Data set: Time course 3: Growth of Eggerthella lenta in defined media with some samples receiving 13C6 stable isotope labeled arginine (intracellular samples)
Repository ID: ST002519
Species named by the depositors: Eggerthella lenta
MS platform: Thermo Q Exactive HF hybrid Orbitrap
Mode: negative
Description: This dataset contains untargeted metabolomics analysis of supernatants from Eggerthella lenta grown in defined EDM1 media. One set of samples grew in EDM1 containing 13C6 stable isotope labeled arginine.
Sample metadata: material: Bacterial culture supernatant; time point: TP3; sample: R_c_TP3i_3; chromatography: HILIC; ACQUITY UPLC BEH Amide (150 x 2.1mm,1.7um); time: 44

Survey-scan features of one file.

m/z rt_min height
271.1920 1.26 3.1e4
225.0078 1.26 3.0e4
215.0744 1.26 2.4e4
196.9218 1.26 2.4e4
357.0118 1.26 2.2e4
157.0871 1.26 1.8e4
65.0145 1.26 1.5e4
142.9290 1.26 1.5e4
298.9431 1.27 2.9e4
183.8981 1.27 2.9e4
165.0751 1.27 1.7e4
197.9633 1.28 1.8e5
213.9640 1.28 1.3e5
297.9249 1.28 5.3e4
212.0174 1.28 4.6e4
270.2077 1.28 3.9e4
146.9422 1.28 2.4e4
233.1548 1.28 2.0e4
91.0302 1.28 1.7e4
212.8816 1.29 1.6e5
241.9138 1.29 1.4e5
68.9859 1.29 1.0e5
260.9164 1.29 5.1e4
202.9981 1.29 3.9e4
255.9295 1.29 3.6e4
103.9765 1.29 3.0e4
234.7615 1.29 1.9e4
229.1446 1.30 1.7e5
297.1532 1.30 7.0e4
232.7641 1.30 3.0e4
134.8946 1.30 2.1e4
271.9244 1.30 2.0e4
393.8496 1.30 2.0e4
434.8450 1.31 3.0e4
335.8357 1.32 7.6e4
112.6482 1.32 6.9e4
231.8850 1.32 5.7e4
157.0506 1.32 5.6e4
263.8821 1.32 5.2e4
273.8275 1.32 4.3e4
361.8725 1.32 3.9e4
303.9137 1.32 3.3e4
233.8821 1.32 2.9e4
238.8584 1.33 1.7e5
288.9004 1.33 1.6e5
401.8857 1.33 1.4e5
398.8869 1.33 1.3e5
154.9738 1.33 1.3e5
333.8387 1.33 1.2e5
290.8993 1.33 1.0e5
411.8548 1.33 9.3e4
92.0071 1.33 8.5e4
403.8839 1.33 7.8e4
115.0401 1.33 7.3e4
417.8548 1.33 7.1e4
180.9731 1.33 7.0e4
430.8630 1.33 6.6e4
152.9781 1.33 6.1e4
479.8691 1.33 6.0e4
452.8497 1.33 5.7e4
351.8438 1.33 5.3e4
127.0402 1.33 5.2e4
341.8984 1.33 5.2e4
90.9884 1.33 5.1e4
413.8522 1.33 4.9e4
328.9041 1.33 4.7e4
342.8969 1.33 4.5e4
281.1431 1.33 4.1e4
157.9313 1.33 3.0e4
429.8599 1.33 2.7e4
347.8897 1.33 2.6e4
256.9209 1.33 2.3e4
240.8555 1.35 1.0e5
485.8424 1.35 4.4e4
275.8243 1.35 3.7e4
462.8793 1.35 3.2e4
360.8579 1.35 2.9e4
145.9308 1.35 2.5e4
404.8462 1.35 2.5e4
314.8793 1.35 2.0e4
142.9290 1.35 1.8e4
377.0342 1.36 4.1e4
407.8263 1.36 2.2e4
228.1607 1.38 1.5e5
185.8959 1.38 2.0e4
100.0041 1.38 1.4e4
181.0508 1.39 7.5e4
141.0306 1.39 2.5e4
103.9766 1.39 2.0e4
291.8986 1.39 1.9e4
328.2320 1.39 1.8e4
215.0926 1.39 1.6e4
293.8851 1.39 1.5e4
266.8789 1.40 1.6e4
157.8719 1.40 1.4e4
185.0933 1.40 1.2e4
236.0963 1.42 4.1e4
290.8540 1.42 2.3e4
237.9032 1.42 1.9e4
257.8570 1.42 1.4e4
229.1083 1.42 1.3e4
163.9083 1.42 1.3e4
187.9290 1.43 2.7e4
190.8885 1.43 2.4e4
201.0770 1.43 2.2e4
151.0400 1.43 1.7e4
223.9004 1.43 1.4e4
117.0426 1.43 1.3e4
294.1812 1.43 1.3e4
233.9304 1.44 9.9e4
287.0226 1.44 8.6e4
172.0405 1.44 8.4e4
390.8707 1.44 6.0e4
190.9386 1.44 2.3e4
108.9356 1.44 2.2e4
231.9448 1.44 2.1e4
131.0907 1.44 2.0e4
122.0248 1.44 1.8e4
96.0092 1.44 1.8e4
269.1396 1.44 1.4e4
65.0145 1.44 1.4e4
237.9306 1.44 1.4e4
146.9445 1.44 1.3e4
110.9339 1.44 1.3e4
90.9875 1.45 5.2e4
190.8789 1.45 4.5e4
163.0249 1.45 3.5e4
185.9475 1.45 3.0e4
231.8661 1.45 3.0e4
298.9432 1.45 2.6e4
199.0977 1.45 2.5e4
321.8724 1.45 2.2e4
146.9732 1.45 2.1e4
124.9550 1.45 1.9e4
482.7900 1.45 1.7e4
318.0446 1.46 4.3e4
161.8848 1.46 3.0e4
114.0196 1.46 2.1e4
217.1082 1.46 1.8e4
154.0510 1.46 1.6e4
275.1689 1.46 1.4e4
156.0303 1.46 1.3e4
270.9429 1.46 1.3e4
297.8695 1.46 1.2e4
152.9864 1.48 1.3e5
127.0402 1.48 7.7e4
265.8511 1.48 6.6e4
267.8482 1.48 4.6e4
112.9820 1.48 3.1e4
229.8744 1.48 2.9e4
143.0350 1.48 2.6e4
218.9737 1.48 1.6e4
150.9163 1.48 1.5e4
299.8664 1.48 1.4e4
119.9761 1.48 1.3e4
157.0506 1.49 7.4e4
200.1294 1.49 5.4e4
243.1240 1.49 1.9e4
172.9580 1.49 1.5e4
91.0057 1.50 4.0e4
190.9383 1.50 1.9e4
117.9191 1.50 1.5e4
182.0461 1.51 1.3e5
215.8686 1.51 5.5e4
91.0193 1.51 5.2e4
267.0472 1.51 5.1e4
112.9650 1.51 4.1e4
61.9970 1.51 3.6e4
327.9764 1.51 3.5e4
231.9950 1.51 3.0e4
172.0253 1.51 2.9e4
123.9020 1.51 2.7e4
154.0146 1.51 2.4e4
90.9888 1.51 2.4e4
231.8714 1.51 2.2e4
113.0244 1.51 1.8e4
61.9799 1.51 1.7e4
240.0281 1.51 1.7e4
250.0571 1.51 1.6e4
142.9442 1.51 1.5e4
179.1246 1.51 1.3e4
193.0619 1.51 1.2e4
286.1848 1.51 1.2e4
349.8675 1.53 1.2e5
136.9098 1.53 5.0e4
205.0354 1.53 4.9e4
285.9088 1.53 4.1e4
186.9341 1.53 3.9e4
217.8656 1.53 3.2e4
319.0283 1.53 2.4e4
93.0346 1.53 2.1e4
391.8716 1.53 1.9e4
214.9367 1.53 1.6e4
143.9520 1.53 1.6e4
112.0041 1.53 1.6e4
118.0299 1.53 1.5e4
467.8030 1.53 1.2e4
136.8632 1.54 1.5e5
145.0871 1.54 8.5e4
225.8975 1.54 5.7e4
170.8710 1.54 4.8e4
219.8456 1.54 4.5e4
216.9806 1.54 4.1e4
185.0821 1.54 4.0e4
146.9413 1.54 3.5e4
268.0314 1.54 3.4e4
182.8967 1.54 3.4e4
172.8679 1.54 2.9e4
95.0252 1.54 2.8e4
138.8602 1.54 2.8e4
335.8915 1.54 2.5e4
261.1345 1.54 2.4e4
364.8741 1.54 1.7e4
179.0350 1.54 1.4e4
139.0069 1.55 2.9e4
84.0092 1.55 2.0e4
80.9749 1.55 1.8e4
90.9996 1.55 1.8e4
192.9109 1.55 1.5e4
187.0250 1.56 1.9e4
337.8616 1.56 1.5e4
101.0245 1.57 8.8e4
215.0015 1.57 2.9e4
311.9585 1.57 1.6e4
258.9914 1.57 1.4e4
320.8646 1.57 1.2e4
160.8421 1.58 1.8e5
307.8562 1.58 4.7e4
91.0070 1.58 2.6e4
190.9382 1.58 2.4e4
158.8468 1.58 2.1e4
191.0005 1.58 2.0e4
102.9336 1.58 2.0e4
231.9454 1.58 2.0e4
212.0871 1.58 1.7e4
233.1548 1.58 1.7e4
486.7667 1.58 1.4e4
99.0452 1.58 1.4e4
297.8694 1.58 1.3e4
83.0252 1.58 1.2e4
84.9512 1.60 1.1e5
286.0387 1.60 3.6e4
249.1093 1.60 2.7e4
181.9918 1.60 2.3e4
201.0769 1.60 2.1e4
189.9404 1.60 1.7e4
100.9610 1.60 1.6e4
332.0443 1.61 5.0e4
115.0765 1.63 1.1e5
167.9318 1.63 6.8e4
115.0401 1.63 4.6e4
202.9291 1.63 4.2e4
236.9298 1.63 2.7e4
388.8419 1.63 2.7e4
328.2319 1.63 2.3e4
169.9288 1.63 2.2e4
326.8303 1.63 2.1e4
133.0507 1.63 1.8e4
102.9336 1.63 1.7e4
138.9069 1.63 1.7e4
255.0910 1.63 1.6e4
214.8681 1.63 1.2e4
139.0071 1.65 5.9e4
334.8639 1.65 2.5e4
231.9182 1.65 2.1e4
227.8946 1.65 1.9e4
347.8725 1.65 1.7e4
277.8769 1.65 1.7e4
335.8623 1.65 1.5e4
194.0824 1.65 1.3e4
145.8623 1.65 1.3e4
178.9161 1.65 1.2e4
145.0507 1.66 2.7e4
190.9181 1.66 2.4e4
100.9050 1.66 1.2e4
229.1083 1.67 3.5e4
113.0086 1.67 3.3e4
183.0334 1.67 1.5e4
184.0616 1.68 7.8e4
91.0197 1.68 4.9e4
103.9202 1.68 3.9e4
190.9783 1.68 3.8e4
230.9963 1.68 3.4e4
71.0139 1.68 3.2e4
340.8364 1.68 3.2e4
146.9713 1.68 2.7e4
231.8715 1.68 2.3e4
390.8383 1.68 1.4e4
94.9807 1.68 1.3e4
300.2007 1.68 1.2e4
189.1134 1.70 7.4e4
153.9000 1.70 4.3e4
231.9991 1.70 2.5e4
198.1138 1.70 2.4e4
181.0177 1.70 2.1e4
190.8587 1.70 1.9e4
187.8888 1.70 1.6e4
408.8237 1.70 1.3e4
118.0047 1.70 1.3e4
197.0491 1.71 4.1e4
231.8686 1.71 2.7e4
297.8274 1.71 1.6e4
126.0309 1.71 1.5e4
149.9369 1.71 1.2e4
305.9475 1.71 1.2e4
386.8416 1.72 6.8e4
264.9444 1.72 2.4e4
128.8781 1.72 1.7e4
187.0613 1.72 1.4e4
214.8207 1.73 1.8e4
155.8971 1.73 1.7e4
187.8147 1.73 1.6e4
172.0980 1.75 1.0e5
346.2965 1.77 5.0e4
92.9291 1.77 3.7e4
93.0458 1.77 3.3e4
61.9891 1.77 3.2e4
146.9068 1.77 2.6e4
188.8877 1.77 1.8e4
118.9267 1.77 1.3e4
162.8392 1.78 1.7e5
144.0455 1.78 1.6e5
197.8899 1.78 1.6e5
191.8552 1.78 1.2e5
130.0510 1.78 1.2e5
180.8997 1.78 9.5e4
339.8386 1.78 7.2e4
98.9492 1.78 5.3e4
199.8869 1.78 5.0e4
275.8800 1.78 3.6e4
326.0367 1.78 2.5e4
190.9189 1.78 2.2e4
340.8550 1.78 2.1e4
124.9914 1.78 2.0e4
190.9205 1.78 1.8e4
354.0318 1.78 1.6e4
233.1040 1.78 1.4e4
173.0820 1.79 1.5e5
164.8361 1.79 6.7e4
61.9796 1.79 4.2e4
246.1139 1.79 3.5e4
185.0279 1.79 2.2e4
164.0354 1.79 2.2e4
190.9384 1.79 2.1e4
231.9452 1.79 1.8e4
376.8127 1.79 1.8e4
202.9651 1.79 1.5e4
192.8903 1.79 1.2e4
195.8946 1.79 1.2e4
103.0401 1.80 9.6e4
315.8335 1.81 3.6e4
317.8305 1.81 3.3e4
126.8810 1.81 3.0e4
185.8658 1.83 8.0e4
199.0072 1.83 3.7e4
190.9749 1.83 3.2e4
91.0067 1.83 2.6e4
212.1295 1.83 2.4e4
129.0106 1.83 1.9e4
214.9357 1.83 1.9e4
184.8898 1.83 1.6e4
330.8077 1.83 1.2e4
484.7910 1.84 1.6e4
214.8231 1.85 1.9e4
175.0977 1.85 1.7e4
91.0002 1.87 1.8e4
207.0123 1.87 1.5e4
271.9216 1.87 1.3e4
141.8681 1.88 1.0e5
143.8652 1.88 6.5e4
140.9861 1.88 5.7e4
325.8624 1.88 2.7e4
100.9462 1.88 1.9e4
167.9796 1.88 1.8e4
212.0217 1.88 1.7e4
188.9864 1.88 1.3e4
187.9099 1.88 1.3e4
117.0558 1.89 8.4e4
185.0821 1.89 4.3e4
241.8315 1.89 1.3e4
258.1536 1.89 1.2e4
91.0078 1.91 2.2e4
92.9200 1.91 1.6e4
312.1255 1.91 1.5e4
146.9456 1.91 1.4e4
110.9758 1.93 1.7e5
390.0685 1.93 5.6e4
211.0283 1.93 5.2e4
113.0245 1.93 4.5e4
91.0057 1.93 3.5e4
221.9029 1.93 3.1e4
112.9878 1.93 3.1e4
166.0591 1.93 2.0e4
215.0926 1.93 1.8e4
407.0586 1.93 1.6e4
187.9080 1.94 1.6e4
112.9805 1.94 1.4e4
165.0013 1.94 1.2e4
217.1082 1.95 4.5e4
161.0456 1.95 2.8e4
